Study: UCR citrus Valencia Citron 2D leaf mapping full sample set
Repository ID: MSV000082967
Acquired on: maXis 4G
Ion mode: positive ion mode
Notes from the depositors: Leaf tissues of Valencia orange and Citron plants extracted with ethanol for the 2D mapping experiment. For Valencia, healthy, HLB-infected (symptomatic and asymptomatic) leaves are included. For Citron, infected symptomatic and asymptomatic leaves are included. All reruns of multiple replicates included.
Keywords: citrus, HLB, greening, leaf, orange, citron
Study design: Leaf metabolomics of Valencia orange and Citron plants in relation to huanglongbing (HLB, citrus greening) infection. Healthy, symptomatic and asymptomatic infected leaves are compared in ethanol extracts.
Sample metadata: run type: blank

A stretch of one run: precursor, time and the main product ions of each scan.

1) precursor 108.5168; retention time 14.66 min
strong (>30%): 98.0129
medium (5-30%): 78.9985 79.9384 80.9356 87.0014 88.0049 94.0116 97.0063 97.9879

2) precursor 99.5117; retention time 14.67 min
strong (>30%): 88.0042 97.0089
medium (5-30%): 78.9970 89.0020 98.0066
weak (<5%): 79.9947 83.9945 87.0095 97.0499 97.0883

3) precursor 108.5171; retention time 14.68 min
strong (>30%): 98.0117
medium (5-30%): 82.9280 87.0034 88.0039 96.0101 97.0100 100.0133 104.0143 104.0337 106.0150

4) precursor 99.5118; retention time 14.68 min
strong (>30%): 88.0033 97.0090 98.0065
medium (5-30%): 78.9984 89.0013
weak (<5%): 74.9323 75.9250 93.0020 97.9456

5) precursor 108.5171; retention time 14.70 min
strong (>30%): 87.0035 96.0093
medium (5-30%): 77.9986 88.0046 90.9461 93.0010 95.0127 97.0081 98.0127 98.9491

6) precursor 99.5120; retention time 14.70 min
strong (>30%): 97.0096
medium (5-30%): 87.0036 88.0051 89.0010 96.0099 98.0047
weak (<5%): 78.0003 78.9988 79.9977 82.9945

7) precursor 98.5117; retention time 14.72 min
strong (>30%): 87.0031 96.0085 97.0094
medium (5-30%): 86.0069 88.0049
weak (<5%): 79.0183 82.9961 92.0121 92.9497 95.0143

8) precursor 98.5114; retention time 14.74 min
strong (>30%): 87.0036 96.0083 97.0095
medium (5-30%): 77.9989 88.0031 90.9460
weak (<5%): 88.9501 89.9364 91.0115 95.0121

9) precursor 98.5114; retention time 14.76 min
strong (>30%): 87.0034 96.0086
medium (5-30%): 77.9992 82.9955 88.0050 90.9462 97.0099
weak (<5%): 86.0052 88.0211 90.9888

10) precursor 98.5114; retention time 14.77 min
strong (>30%): 87.0033 96.0084
medium (5-30%): 77.9986 88.0043 88.0227 97.0093
weak (<5%): 81.9998 82.9961 86.0047 95.0112

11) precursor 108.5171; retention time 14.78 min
strong (>30%): 87.0035 96.0085
medium (5-30%): 77.9985 86.0051 95.0092 98.0112 99.9481
weak (<5%): 85.0081 88.0043 99.0101

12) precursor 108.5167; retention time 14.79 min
strong (>30%): 87.0037 96.0090
medium (5-30%): 86.0051 88.0064 95.0111 97.0298 106.0330
weak (<5%): 77.0000 88.0252 88.9928

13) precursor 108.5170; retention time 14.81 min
strong (>30%): 86.0067 87.0029 95.0107 96.0085 106.0339
medium (5-30%): 78.0001 94.0099 97.0277 98.0132 105.0128

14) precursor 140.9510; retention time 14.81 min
strong (>30%): 140.9500
medium (5-30%): 90.9462 97.0280 97.9668 98.9724 100.9411 113.9616 131.9733 134.9972 137.9632

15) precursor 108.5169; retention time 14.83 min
strong (>30%): 87.0037 96.0096
medium (5-30%): 77.9975 86.0066
weak (<5%): 74.9599 83.1141 90.9437 97.0284 98.0103 106.0165

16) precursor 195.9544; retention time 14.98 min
strong (>30%): 132.9577 136.9534 142.9539 150.9685 155.9730 173.9828
medium (5-30%): 108.9606 111.9820 128.9502 191.9735

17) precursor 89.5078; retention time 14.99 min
strong (>30%): 87.0024
medium (5-30%): 77.9980 87.5052 88.0061

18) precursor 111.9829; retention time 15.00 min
strong (>30%): 87.0041 96.0091
medium (5-30%): 77.9988 82.9980 90.9471 97.0075 98.0074 99.9479 100.9426
weak (<5%): 99.0136
